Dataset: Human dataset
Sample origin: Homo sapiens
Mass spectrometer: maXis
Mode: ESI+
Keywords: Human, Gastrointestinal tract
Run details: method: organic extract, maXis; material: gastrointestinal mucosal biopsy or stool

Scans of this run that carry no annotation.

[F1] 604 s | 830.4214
(104.1116, 109)
(111.0822, 101)
(124.9997, 109)
(128.1043, 118)
(161.0929, 206)
(184.0733, 1000)
(185.0767, 122)
(186.0770, 99)
(209.1150, 105)
(259.0855, 135)
(310.0964, 103)
(332.2176, 129)
(357.2431, 96)
(405.9103, 94)
(407.0860, 96)
(443.8885, 122)
(462.2086, 103)
(484.5677, 94)
(508.1859, 103)
(512.8309, 109)
(518.2534, 141)
(592.2723, 152)
(609.2540, 101)
(664.4537, 116)
(691.6490, 111)
(702.8475, 101)
(828.3609, 103)
(830.4218, 608)

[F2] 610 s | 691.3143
(184.0754, 114)
(200.9567, 74)
(229.1192, 77)
(251.0226, 80)
(256.1726, 59)
(333.1826, 109)
(334.1823, 59)
(369.1680, 63)
(371.1821, 60)
(376.0058, 60)
(384.6687, 63)
(431.2340, 69)
(446.1522, 83)
(456.1493, 62)
(462.3548, 63)
(514.2795, 65)
(531.8436, 62)
(532.2200, 63)
(539.8688, 76)
(610.8788, 80)
(622.0411, 79)
(631.4877, 70)
(636.6896, 63)
(661.3087, 80)
(671.3984, 65)
(677.9946, 62)
(679.9964, 69)
(691.3140, 1000)

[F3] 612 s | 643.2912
(109.1068, 39)
(124.0884, 46)
(151.0349, 41)
(177.0896, 36)
(184.0691, 58)
(184.0992, 29)
(185.0780, 31)
(187.0924, 31)
(219.1412, 31)
(224.0531, 30)
(248.9768, 46)
(266.0413, 39)
(267.2632, 36)
(321.2092, 54)
(334.8989, 29)
(339.2433, 41)
(369.2018, 31)
(371.2352, 33)
(371.7684, 31)
(386.3601, 29)
(443.2557, 32)
(450.0442, 39)
(565.2502, 39)
(587.1625, 32)
(601.2059, 31)
(622.2883, 29)
(623.3094, 62)
(643.2932, 1000)

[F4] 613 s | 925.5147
(131.0904, 100)
(181.1194, 81)
(211.0419, 81)
(337.2724, 1000)
(338.2779, 222)
(362.8736, 83)
(395.3227, 83)
(434.8530, 85)
(464.3290, 122)
(479.3335, 94)
(524.4608, 98)
(529.1703, 96)
(561.1176, 91)
(578.2222, 87)
(585.1773, 110)
(586.1888, 91)
(592.3871, 98)
(616.6218, 91)
(643.2869, 165)
(644.0566, 156)
(658.7716, 81)
(662.3111, 106)
(728.9495, 102)
(750.5628, 100)
(811.8837, 108)
(922.0156, 319)
(923.0048, 134)
(925.5272, 106)

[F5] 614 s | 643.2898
(104.1032, 13)
(134.9831, 12)
(158.9902, 14)
(161.1026, 16)
(162.9494, 14)
(184.0731, 11)
(270.9713, 11)
(272.1717, 20)
(354.1942, 12)
(375.1132, 13)
(375.1692, 52)
(376.1701, 20)
(391.1539, 18)
(391.1670, 12)
(445.1041, 11)
(462.3528, 18)
(476.7953, 12)
(479.3322, 14)
(501.6955, 15)
(527.9014, 14)
(540.2133, 12)
(549.8915, 13)
(614.3389, 15)
(620.1585, 12)
(622.3113, 18)
(623.3250, 30)
(624.3000, 12)
(643.2884, 1000)

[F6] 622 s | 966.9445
(337.0220, 34)
(393.0852, 49)
(525.1771, 128)
(526.1839, 25)
(581.2402, 631)
(582.2430, 183)
(583.2467, 38)
(637.3025, 979)
(638.3049, 344)
(639.3085, 100)
(659.2847, 1000)
(660.2883, 369)
(661.2875, 79)
(700.3093, 27)

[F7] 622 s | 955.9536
(337.0222, 37)
(393.0851, 85)
(525.1776, 129)
(526.1820, 34)
(581.2408, 717)
(582.2427, 236)
(583.2454, 61)
(637.3036, 1000)
(638.3058, 385)
(639.3076, 84)
(640.3094, 20)

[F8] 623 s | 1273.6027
(393.0849, 23)
(525.1790, 62)
(581.2416, 500)
(582.2454, 146)
(583.2480, 37)
(637.3051, 1000)
(638.3077, 399)
(639.3079, 84)

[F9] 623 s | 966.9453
(337.0229, 57)
(393.0868, 74)
(394.0945, 21)
(469.1204, 31)
(525.1783, 121)
(526.1819, 48)
(527.1937, 21)
(581.2406, 666)
(582.2450, 275)
(583.2498, 50)
(637.3029, 1000)
(637.8218, 22)
(638.3080, 358)
(639.3119, 95)
(640.3071, 38)
(659.2863, 977)
(660.2879, 542)
(661.2924, 109)
(677.2908, 36)
(678.3014, 35)
(700.3102, 50)

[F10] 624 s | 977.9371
(581.2398, 61)
(637.3040, 135)
(638.3047, 67)
(659.2859, 1000)
(660.2875, 450)
(661.2921, 96)
(662.2929, 23)
(677.2990, 25)
(678.3005, 21)
(700.3137, 30)

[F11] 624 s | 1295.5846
(581.2396, 32)
(637.3051, 128)
(638.3071, 78)
(639.3095, 25)
(659.2861, 1000)
(660.2897, 375)
(661.2906, 88)
(677.2979, 27)
(700.3133, 31)
(977.9407, 22)
(1295.5872, 27)

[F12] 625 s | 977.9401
(581.2383, 47)
(582.2549, 40)
(637.3046, 132)
(638.3128, 65)
(639.3034, 27)
(647.7238, 20)
(659.2854, 1000)
(660.0892, 22)
(660.2895, 378)
(660.3714, 22)
(661.2924, 79)
(662.2910, 31)
(677.2961, 39)
(700.3111, 52)
(701.3168, 21)
(975.4594, 25)

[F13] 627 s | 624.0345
(393.9702, 41)
(413.9764, 20)
(455.9889, 27)
(475.9939, 32)
(477.9887, 56)
(540.0065, 136)
(558.0179, 51)
(622.0309, 1000)
(624.0331, 22)

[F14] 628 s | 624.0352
(351.9616, 28)
(393.9725, 50)
(413.9785, 22)
(415.9748, 26)
(455.9893, 45)
(475.9946, 45)
(477.9898, 80)
(540.0084, 175)
(541.0128, 28)
(558.0185, 53)
(622.0316, 1000)
(624.0375, 30)

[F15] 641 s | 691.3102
(184.0696, 31)
(247.1831, 10)
(286.8368, 10)
(287.2650, 10)
(354.1867, 11)
(359.0235, 13)
(370.1842, 11)
(371.1803, 11)
(375.9463, 12)
(377.1666, 19)
(383.1968, 11)
(385.1082, 12)
(520.0068, 10)
(523.9894, 11)
(583.0449, 12)
(616.3037, 11)
(635.2509, 24)
(637.7518, 10)
(649.9827, 9)
(654.3535, 16)
(671.3372, 17)
(675.5479, 12)
(688.3274, 11)
(688.6094, 10)
(688.7939, 9)
(689.1161, 11)
(689.3041, 9)
(691.3094, 1000)

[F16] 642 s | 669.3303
(102.0665, 54)
(147.1157, 101)
(175.0169, 76)
(175.0954, 51)
(181.0259, 310)
(182.0281, 75)
(184.0712, 50)
(227.0470, 75)
(245.0943, 352)
(271.0862, 63)
(283.1101, 84)
(297.1234, 67)
(301.1548, 181)
(313.1227, 263)
(314.1226, 83)
(353.1916, 61)
(369.1815, 1000)
(370.1848, 244)
(373.8927, 58)
(374.6858, 50)
(501.1411, 152)
(502.1537, 59)
(557.2057, 331)
(558.2084, 101)
(613.2668, 796)
(614.2719, 192)
(615.2654, 86)
(669.3302, 579)

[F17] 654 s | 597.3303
(132.9931, 77)
(146.9780, 81)
(148.0900, 95)
(179.1508, 141)
(181.0391, 85)
(184.0729, 79)
(197.1185, 73)
(251.1516, 87)
(255.1572, 79)
(261.7705, 77)
(262.0572, 114)
(262.0894, 101)
(264.2752, 75)
(271.8016, 75)
(300.8306, 72)
(309.1230, 108)
(313.2693, 79)
(352.1682, 93)
(371.1740, 106)
(402.2619, 77)
(426.8022, 87)
(427.3163, 77)
(453.8352, 93)
(464.3549, 79)
(541.2563, 87)
(544.3768, 91)
(595.3588, 286)
(597.3321, 1000)

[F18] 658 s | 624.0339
(393.9688, 38)
(413.9768, 22)
(415.9720, 26)
(455.9874, 29)
(475.9922, 39)
(477.9896, 55)
(540.0050, 137)
(558.0158, 51)
(622.0294, 1000)
(624.0327, 25)

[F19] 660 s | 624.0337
(393.9705, 41)
(413.9774, 27)
(415.9752, 28)
(455.9858, 25)
(475.9945, 29)
(477.9899, 50)
(540.0074, 149)
(541.0107, 22)
(558.0167, 49)
(622.0308, 1000)
(624.0349, 25)

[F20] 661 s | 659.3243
(138.0554, 37)
(139.0698, 31)
(140.1209, 28)
(144.0684, 28)
(161.0048, 28)
(165.0323, 36)
(184.0744, 91)
(185.0756, 32)
(186.0733, 33)
(199.0936, 32)
(264.2594, 29)
(269.8663, 32)
(274.0893, 52)
(279.1481, 39)
(347.1262, 32)
(352.8861, 30)
(353.2301, 28)
(357.0105, 33)
(382.7857, 28)
(400.3010, 28)
(418.9532, 55)
(428.2183, 30)
(441.2809, 35)
(471.1605, 34)
(492.3317, 32)
(537.3101, 31)
(583.2734, 30)
(659.3237, 1000)

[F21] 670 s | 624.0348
(393.9709, 38)
(413.9781, 23)
(415.9723, 23)
(455.9888, 30)
(475.9951, 35)
(477.9899, 52)
(540.0076, 136)
(558.0156, 44)
(622.0305, 1000)
(624.0342, 29)

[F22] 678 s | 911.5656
(184.0738, 191)
(217.0932, 126)
(217.1695, 120)
(267.2716, 93)
(283.0195, 1000)
(305.9816, 138)
(306.9806, 124)
(337.2752, 173)
(341.2966, 94)
(357.0600, 91)
(429.1172, 91)
(490.3738, 106)
(512.1838, 91)
(532.3724, 93)
(580.9839, 98)
(613.6523, 128)
(626.7416, 108)
(628.6313, 94)
(629.5537, 159)
(630.5632, 98)
(649.5230, 138)
(653.5275, 94)
(653.5627, 116)
(770.5787, 96)
(866.5529, 110)
(908.5024, 94)
(909.5256, 104)
(911.5682, 307)

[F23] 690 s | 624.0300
(393.9691, 45)
(413.9751, 22)
(415.9698, 27)
(455.9860, 27)
(475.9934, 34)
(477.9871, 61)
(540.0037, 137)
(541.0054, 26)
(558.0129, 50)
(622.0273, 1000)
(624.0334, 23)

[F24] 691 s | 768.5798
(146.9812, 184)
(164.9981, 85)
(180.8937, 104)
(183.9042, 137)
(184.0718, 1000)
(192.0071, 77)
(233.9235, 106)
(279.2728, 104)
(304.7042, 104)
(313.2643, 79)
(315.0139, 99)
(492.3376, 77)
(506.3728, 126)
(532.3730, 79)
(563.5379, 211)
(564.5321, 95)
(566.4976, 75)
(580.5574, 77)
(603.5436, 79)
(707.4915, 104)
(708.4855, 91)
(709.5100, 176)
(710.5008, 128)
(710.5406, 143)
(732.2869, 97)
(765.4742, 73)
(766.9009, 79)
(768.5787, 147)

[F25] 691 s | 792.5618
(95.0882, 59)
(109.1004, 76)
(121.1087, 31)
(124.9997, 31)
(135.1185, 50)
(137.1372, 26)
(146.9918, 40)
(177.1286, 31)
(184.0726, 801)
(185.0745, 101)
(186.0757, 34)
(247.2401, 41)
(265.2514, 62)
(267.2627, 70)
(339.2887, 122)
(340.2871, 31)
(341.3087, 27)
(342.3083, 33)
(352.2831, 91)
(353.2827, 46)
(421.2733, 30)
(526.3111, 27)
(605.4572, 32)
(605.5469, 1000)
(606.5493, 462)
(607.5547, 125)
(608.1777, 30)
(737.5112, 30)

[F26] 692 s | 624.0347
(393.9715, 30)
(455.9884, 20)
(475.9927, 38)
(477.9915, 57)
(540.0071, 149)
(541.0098, 21)
(558.0167, 58)
(622.0312, 1000)
(624.0341, 20)

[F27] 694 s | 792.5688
(97.1001, 35)
(109.1033, 55)
(111.1356, 25)
(121.1021, 48)
(135.1196, 41)
(137.1358, 32)
(155.0086, 45)
(184.0743, 579)
(185.0726, 47)
(186.0784, 33)
(247.2374, 45)
(265.2538, 63)
(267.2661, 90)
(339.2914, 65)
(341.3048, 109)
(342.3045, 21)
(352.2842, 70)
(354.3004, 29)
(592.5500, 27)
(604.5269, 22)
(605.5511, 1000)
(606.5559, 364)
(606.7120, 23)
(607.5599, 124)
(608.5519, 35)
(608.6101, 24)
(737.5407, 25)
(783.5756, 22)

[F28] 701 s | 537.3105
(155.0111, 34)
(168.0398, 70)
(176.1352, 48)
(219.9968, 51)
(224.8795, 44)
(283.2866, 50)
(285.0042, 34)
(293.0907, 58)
(329.0435, 35)
(334.2698, 39)
(337.2419, 39)
(341.2925, 44)
(359.2101, 33)
(393.2765, 48)
(426.4013, 33)
(427.7491, 35)
(507.2676, 33)
(509.2014, 48)
(532.3534, 39)
(535.4896, 35)
(537.3117, 1000)

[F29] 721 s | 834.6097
(104.1059, 104)
(125.0046, 88)
(146.9833, 249)
(149.1022, 83)
(184.0734, 1000)
(208.0109, 118)
(266.9976, 83)
(294.9374, 98)
(307.2933, 84)
(339.2967, 94)
(355.3174, 91)
(361.2800, 197)
(463.2208, 126)
(606.5580, 113)
(647.6086, 104)
(650.5745, 125)
(651.5324, 140)
(652.5404, 96)
(654.6162, 241)
(655.6263, 126)
(709.5107, 86)
(747.4893, 290)
(748.4948, 210)
(774.5793, 158)
(775.5245, 101)
(775.5794, 94)
(778.6113, 322)
(834.6100, 101)

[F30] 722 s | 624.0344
(331.9536, 21)
(393.9705, 29)
(413.9763, 24)
(455.9885, 25)
(475.9926, 33)
(477.9891, 40)
(540.0056, 133)
(541.0072, 22)
(558.0153, 41)
(622.0298, 1000)
(624.0345, 26)

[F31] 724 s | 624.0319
(393.9684, 32)
(413.9769, 22)
(415.9692, 23)
(455.9851, 23)
(475.9924, 36)
(477.9882, 44)
(540.0043, 151)
(541.0029, 25)
(558.0140, 41)
(622.0280, 1000)
(624.0312, 28)

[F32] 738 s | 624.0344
(331.9560, 26)
(351.9599, 25)
(393.9721, 38)
(413.9776, 21)
(415.9724, 26)
(455.9879, 36)
(475.9946, 39)
(477.9893, 66)
(540.0076, 162)
(541.0092, 25)
(558.0159, 59)
(622.0308, 1000)
(624.0343, 32)

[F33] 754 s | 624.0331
(289.9427, 22)
(331.9520, 25)
(393.9694, 35)
(413.9748, 24)
(415.9703, 24)
(455.9868, 41)
(475.9917, 32)
(477.9873, 62)
(540.0039, 147)
(558.0129, 60)
(622.0275, 1000)
(624.0303, 35)

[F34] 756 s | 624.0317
(393.9706, 32)
(415.9718, 22)
(455.9869, 25)
(475.9897, 29)
(477.9880, 60)
(540.0050, 132)
(541.0063, 22)
(558.0142, 46)
(622.0287, 1000)
(624.0317, 27)

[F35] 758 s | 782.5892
(97.1003, 50)
(105.0788, 59)
(129.0706, 56)
(134.1045, 58)
(146.9824, 125)
(153.1289, 51)
(184.0743, 1000)
(186.0871, 96)
(223.2079, 51)
(266.2856, 58)
(337.2742, 56)
(338.6801, 73)
(361.2764, 150)
(365.3048, 56)
(385.2354, 69)
(389.3081, 77)
(512.3323, 51)
(580.3315, 70)
(597.4846, 56)
(599.5001, 62)
(600.5352, 53)
(601.5045, 83)
(641.5834, 118)
(642.5884, 71)
(647.3103, 62)
(721.4869, 65)
(723.4844, 73)
(725.5048, 91)

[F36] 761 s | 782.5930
(93.0694, 73)
(101.0658, 73)
(142.0757, 71)
(146.9805, 141)
(162.9803, 75)
(184.0740, 1000)
(185.0773, 101)
(203.1790, 64)
(207.1397, 63)
(217.1600, 112)
(223.0649, 57)
(274.0966, 57)
(322.3552, 68)
(330.2750, 87)
(339.2900, 71)
(361.2784, 70)
(389.3037, 76)
(420.3313, 81)
(467.2540, 68)
(512.3173, 74)
(579.5438, 86)
(602.5192, 71)
(641.5905, 199)
(642.5812, 81)
(723.4931, 57)
(724.4697, 76)
(726.5496, 60)
(780.5518, 69)

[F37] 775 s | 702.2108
(184.0761, 98)
(201.8939, 121)
(208.0281, 114)
(223.0639, 584)
(225.0422, 216)
(266.9976, 170)
(281.0507, 316)
(282.0504, 166)
(285.0088, 341)
(286.0172, 100)
(299.0606, 443)
(300.0645, 104)
(341.0190, 261)
(355.0654, 1000)
(356.0678, 462)
(357.0661, 229)
(359.0255, 436)
(361.0307, 109)
(371.1047, 273)
(372.0994, 177)
(372.7543, 100)
(373.1059, 171)
(416.0465, 177)
(421.2848, 104)
(429.0854, 220)
(430.0854, 134)
(431.0812, 175)
(577.5367, 120)

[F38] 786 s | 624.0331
(331.9546, 29)
(393.9703, 44)
(413.9760, 21)
(455.9852, 28)
(475.9944, 35)
(477.9893, 55)
(540.0061, 135)
(541.0079, 25)
(558.0160, 62)
(622.0294, 1000)
(624.0330, 28)

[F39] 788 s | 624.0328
(393.9702, 32)
(413.9755, 22)
(455.9866, 30)
(475.9950, 34)
(477.9889, 51)
(540.0059, 120)
(558.0161, 42)
(622.0294, 1000)
(624.0353, 21)

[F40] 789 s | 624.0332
(393.9714, 41)
(413.9764, 25)
(455.9864, 25)
(475.9945, 43)
(477.9890, 71)
(540.0057, 145)
(558.0162, 48)
(622.0295, 1000)
(624.0305, 27)

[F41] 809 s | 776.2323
(97.0629, 107)
(167.0542, 182)
(207.0332, 138)
(223.0619, 231)
(225.0439, 124)
(225.0639, 192)
(281.0503, 176)
(282.0509, 124)
(285.0077, 116)
(286.0096, 167)
(297.0796, 300)
(299.0638, 533)
(300.0652, 178)
(315.1432, 110)
(339.2896, 120)
(341.0208, 178)
(343.0228, 116)
(355.0697, 1000)
(356.0721, 291)
(357.0704, 165)
(359.0337, 262)
(360.0297, 157)
(361.0192, 120)
(371.1009, 304)
(372.1037, 180)
(429.0881, 161)
(445.1241, 126)
(611.6960, 109)

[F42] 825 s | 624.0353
(331.9533, 21)
(333.9519, 21)
(393.9732, 54)
(413.9775, 22)
(455.9883, 33)
(475.9953, 27)
(477.9898, 59)
(540.0067, 175)
(541.0131, 22)
(558.0157, 50)
(622.0308, 1000)
(624.0350, 31)

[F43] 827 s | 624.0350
(290.9253, 21)
(393.9693, 48)
(413.9738, 22)
(415.9714, 26)
(455.9842, 43)
(475.9933, 41)
(477.9876, 56)
(540.0056, 152)
(541.0025, 34)
(558.0129, 58)
(559.0112, 22)
(622.0287, 1000)
(624.0327, 31)

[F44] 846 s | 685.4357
(107.9731, 93)
(158.9613, 154)
(175.9543, 104)
(226.9531, 132)
(236.9182, 89)
(249.0000, 63)
(302.8269, 59)
(352.7992, 75)
(354.8227, 91)
(364.9787, 63)
(379.0309, 85)
(409.0418, 79)
(420.4550, 73)
(433.8886, 61)
(436.9742, 65)
(453.2099, 63)
(484.2990, 67)
(608.3845, 59)
(616.9706, 71)
(683.4406, 55)
(685.4414, 1000)

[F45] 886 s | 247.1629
(107.0585, 80)
(117.9573, 69)
(119.0601, 85)
(124.0857, 1000)
(125.0935, 206)
(130.0656, 74)
(133.0261, 69)
(138.9860, 52)
(145.0710, 80)
(147.0777, 65)
(148.0835, 381)
(149.0854, 97)
(160.1101, 70)
(162.1058, 55)
(163.1234, 72)
(165.1107, 69)
(173.1034, 89)
(174.0920, 53)
(175.1149, 87)
(176.0934, 59)
(188.1345, 60)
(199.0547, 65)
(204.1241, 55)
(207.1203, 67)
(208.9603, 53)
(229.0953, 97)
(233.0979, 62)
(245.1547, 55)

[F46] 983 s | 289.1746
(97.0740, 43)
(107.0606, 58)
(108.0631, 44)
(123.0770, 113)
(124.0857, 958)
(125.0855, 81)
(138.0990, 52)
(147.0472, 36)
(147.0930, 38)
(148.0857, 246)
(149.0709, 69)
(149.0853, 121)
(150.0867, 41)
(163.0811, 36)
(165.1130, 114)
(166.0962, 1000)
(167.0956, 90)
(168.2193, 37)
(172.0821, 41)
(188.0782, 37)
(190.0965, 151)
(190.1528, 36)
(191.0952, 48)
(192.1007, 55)
(199.1175, 47)
(207.1184, 100)
(231.1237, 99)
(289.1783, 45)

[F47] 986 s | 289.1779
(107.0632, 50)
(118.9686, 43)
(124.0872, 1000)
(125.0893, 65)
(133.0650, 56)
(135.8527, 43)
(148.0869, 371)
(149.0689, 107)
(149.1122, 50)
(150.0692, 50)
(159.9441, 54)
(165.1141, 359)
(166.0992, 329)
(167.0095, 52)
(167.1009, 43)
(172.0874, 60)
(181.0803, 55)
(189.1134, 173)
(190.0980, 228)
(190.1356, 48)
(191.1009, 69)
(199.0972, 50)
(213.1212, 47)
(219.8826, 43)
(220.8782, 67)
(229.0358, 55)
(229.1533, 53)
(231.1248, 119)

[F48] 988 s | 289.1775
(107.0575, 86)
(121.0731, 122)
(124.0860, 1000)
(125.0710, 122)
(146.1035, 81)
(147.0770, 79)
(147.0988, 110)
(148.0869, 854)
(149.0664, 166)
(149.0871, 74)
(150.0676, 79)
(162.0848, 97)
(165.1136, 575)
(166.0978, 380)
(181.0178, 81)
(184.9970, 88)
(186.0650, 114)
(189.1119, 193)
(190.0993, 184)
(191.1156, 83)
(193.8796, 117)
(200.0269, 83)
(206.1354, 77)
(207.1266, 195)
(208.1292, 86)
(230.1383, 103)
(231.1236, 135)
(273.8860, 85)

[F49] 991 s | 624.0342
(331.9539, 26)
(393.9697, 41)
(413.9758, 24)
(415.9745, 20)
(455.9878, 30)
(475.9943, 41)
(477.9901, 62)
(540.0068, 117)
(541.0090, 26)
(558.0170, 52)
(622.0305, 1000)
(624.0346, 22)

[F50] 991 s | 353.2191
(93.0888, 57)
(106.9537, 34)
(107.0599, 38)
(124.0886, 250)
(125.0881, 42)
(148.0882, 550)
(149.0885, 89)
(165.1142, 36)
(166.8681, 35)
(168.8535, 39)
(179.1059, 36)
(189.1121, 102)
(191.8815, 32)
(230.1405, 1000)
(230.9576, 40)
(231.1414, 160)
(231.2299, 39)
(232.1434, 39)
(233.0432, 50)
(241.0278, 46)
(250.8588, 36)
(254.1381, 109)
(271.1640, 77)
(286.1141, 47)
(293.8238, 42)
(296.8026, 44)
(307.0905, 33)
(340.8258, 35)

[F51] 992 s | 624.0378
(393.9729, 37)
(413.9775, 23)
(415.9735, 20)
(455.9895, 41)
(475.9959, 46)
(477.9920, 58)
(540.0087, 143)
(558.0200, 51)
(622.0329, 1000)
(624.0348, 27)
